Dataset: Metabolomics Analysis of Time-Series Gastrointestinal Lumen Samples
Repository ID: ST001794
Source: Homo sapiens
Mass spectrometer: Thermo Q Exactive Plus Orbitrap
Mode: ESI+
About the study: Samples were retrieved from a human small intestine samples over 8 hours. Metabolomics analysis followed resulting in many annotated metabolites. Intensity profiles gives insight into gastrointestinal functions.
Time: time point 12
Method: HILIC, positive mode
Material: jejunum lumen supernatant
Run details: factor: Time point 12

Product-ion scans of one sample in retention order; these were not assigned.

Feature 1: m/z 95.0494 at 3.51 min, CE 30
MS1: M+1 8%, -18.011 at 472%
20-50% | 67.0544
above 50% of base peak | 95.0494

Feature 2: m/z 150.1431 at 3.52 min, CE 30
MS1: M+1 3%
5-20% | 60.0811
20-50% | 150.1430
above 50% of base peak | 91.0694

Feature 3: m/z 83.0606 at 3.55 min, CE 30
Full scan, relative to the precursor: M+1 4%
below 5% | 56.0499
above 50% of base peak | 83.0606

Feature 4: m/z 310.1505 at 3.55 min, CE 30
20-50% | 72.9143
above 50% of base peak | 94.0556 193.1648 304.1882

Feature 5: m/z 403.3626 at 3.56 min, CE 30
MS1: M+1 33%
5-20% | 60.0813 344.2890
above 50% of base peak | 85.0286 403.3621

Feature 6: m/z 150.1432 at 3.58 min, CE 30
5-20% | 60.0812
20-50% | 150.1432
above 50% of base peak | 91.0694

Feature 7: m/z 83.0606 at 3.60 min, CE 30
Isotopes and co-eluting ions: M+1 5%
below 5% | 56.0499
above 50% of base peak | 83.0605

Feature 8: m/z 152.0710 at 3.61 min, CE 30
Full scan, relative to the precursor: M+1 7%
below 5% | 152.0347 152.0994
above 50% of base peak | 152.0710

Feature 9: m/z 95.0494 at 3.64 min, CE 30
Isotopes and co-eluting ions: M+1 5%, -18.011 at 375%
20-50% | 67.0544
above 50% of base peak | 95.0491

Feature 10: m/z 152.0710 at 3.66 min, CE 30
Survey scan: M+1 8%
below 5% | 110.0603
above 50% of base peak | 152.0709

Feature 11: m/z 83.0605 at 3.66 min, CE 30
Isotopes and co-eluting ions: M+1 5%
below 5% | 56.0499
above 50% of base peak | 83.0605

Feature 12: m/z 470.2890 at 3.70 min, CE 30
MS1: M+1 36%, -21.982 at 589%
below 5% | 395.2554
above 50% of base peak | 470.2885

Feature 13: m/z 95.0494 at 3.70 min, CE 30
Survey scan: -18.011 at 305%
above 50% of base peak | 67.0545 95.0492

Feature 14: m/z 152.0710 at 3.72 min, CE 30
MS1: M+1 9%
below 5% | 110.0607
above 50% of base peak | 152.0709

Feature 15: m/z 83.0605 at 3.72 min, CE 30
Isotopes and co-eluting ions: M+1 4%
below 5% | 56.0499
above 50% of base peak | 83.0605

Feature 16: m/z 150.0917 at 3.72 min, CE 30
below 5% | 60.0811
5-20% | 91.0694 107.0732
above 50% of base peak | 150.0917

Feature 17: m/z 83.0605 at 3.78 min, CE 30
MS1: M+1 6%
below 5% | 56.0499
above 50% of base peak | 83.0606

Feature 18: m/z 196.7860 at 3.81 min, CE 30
above 50% of base peak | 67.0543 81.0701 84.0446 95.0855

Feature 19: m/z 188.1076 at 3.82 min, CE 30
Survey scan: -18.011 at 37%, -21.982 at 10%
above 50% of base peak | 188.1075

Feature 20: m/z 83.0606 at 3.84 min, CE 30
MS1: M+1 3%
below 5% | 56.0499
above 50% of base peak | 83.0606

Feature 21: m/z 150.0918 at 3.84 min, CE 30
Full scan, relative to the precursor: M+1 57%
5-20% | 91.0694 107.0733
above 50% of base peak | 150.0918

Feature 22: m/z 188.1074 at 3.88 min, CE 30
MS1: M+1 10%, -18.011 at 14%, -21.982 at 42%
below 5% | 188.0672 188.1466
above 50% of base peak | 188.1075

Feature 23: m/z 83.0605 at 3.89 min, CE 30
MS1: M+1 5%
below 5% | 56.0499
above 50% of base peak | 83.0605

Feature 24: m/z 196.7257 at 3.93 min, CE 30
20-50% | 67.0545
above 50% of base peak | 81.0700 84.0446 95.0857

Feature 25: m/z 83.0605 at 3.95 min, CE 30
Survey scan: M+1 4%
below 5% | 56.0499
above 50% of base peak | 83.0605

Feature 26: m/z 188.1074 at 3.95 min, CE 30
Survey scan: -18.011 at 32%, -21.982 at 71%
below 5% | 188.0690
above 50% of base peak | 188.1074

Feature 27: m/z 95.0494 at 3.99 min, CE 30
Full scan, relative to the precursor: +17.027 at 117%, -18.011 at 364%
above 50% of base peak | 67.0544 95.0493

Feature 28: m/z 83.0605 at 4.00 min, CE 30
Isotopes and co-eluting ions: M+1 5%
below 5% | 56.0499
above 50% of base peak | 83.0606

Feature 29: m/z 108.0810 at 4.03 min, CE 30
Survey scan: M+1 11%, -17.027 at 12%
20-50% | 80.0497
above 50% of base peak | 108.0810

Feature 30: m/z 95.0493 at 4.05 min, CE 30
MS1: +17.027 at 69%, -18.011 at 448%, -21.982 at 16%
above 50% of base peak | 67.0545 95.0493

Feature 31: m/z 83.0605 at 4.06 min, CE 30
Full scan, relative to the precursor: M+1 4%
below 5% | 56.0498
above 50% of base peak | 83.0605

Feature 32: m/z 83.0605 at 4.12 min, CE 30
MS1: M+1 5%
below 5% | 56.0499
above 50% of base peak | 83.0606

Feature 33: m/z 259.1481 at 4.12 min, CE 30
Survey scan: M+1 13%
20-50% | 127.1077
above 50% of base peak | 129.0090 165.9782 253.2864 259.1444

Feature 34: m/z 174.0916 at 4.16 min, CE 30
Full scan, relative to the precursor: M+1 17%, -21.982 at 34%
below 5% | 174.1488 174.1858
5-20% | 174.1286
above 50% of base peak | 174.0918

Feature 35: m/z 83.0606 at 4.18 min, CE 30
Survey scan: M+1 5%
below 5% | 56.0499
above 50% of base peak | 83.0605

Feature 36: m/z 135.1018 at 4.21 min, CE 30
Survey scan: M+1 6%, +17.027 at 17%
above 50% of base peak | 55.2857 76.3517 80.1255 132.2619

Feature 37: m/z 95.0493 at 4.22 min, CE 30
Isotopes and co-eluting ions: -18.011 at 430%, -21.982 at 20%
20-50% | 67.0543
above 50% of base peak | 95.0494

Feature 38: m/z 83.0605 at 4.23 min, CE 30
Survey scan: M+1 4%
below 5% | 56.0499
above 50% of base peak | 83.0605

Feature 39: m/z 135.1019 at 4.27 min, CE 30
above 50% of base peak | 112.8317

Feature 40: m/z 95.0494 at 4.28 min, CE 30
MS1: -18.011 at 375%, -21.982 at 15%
20-50% | 67.0545
above 50% of base peak | 95.0494
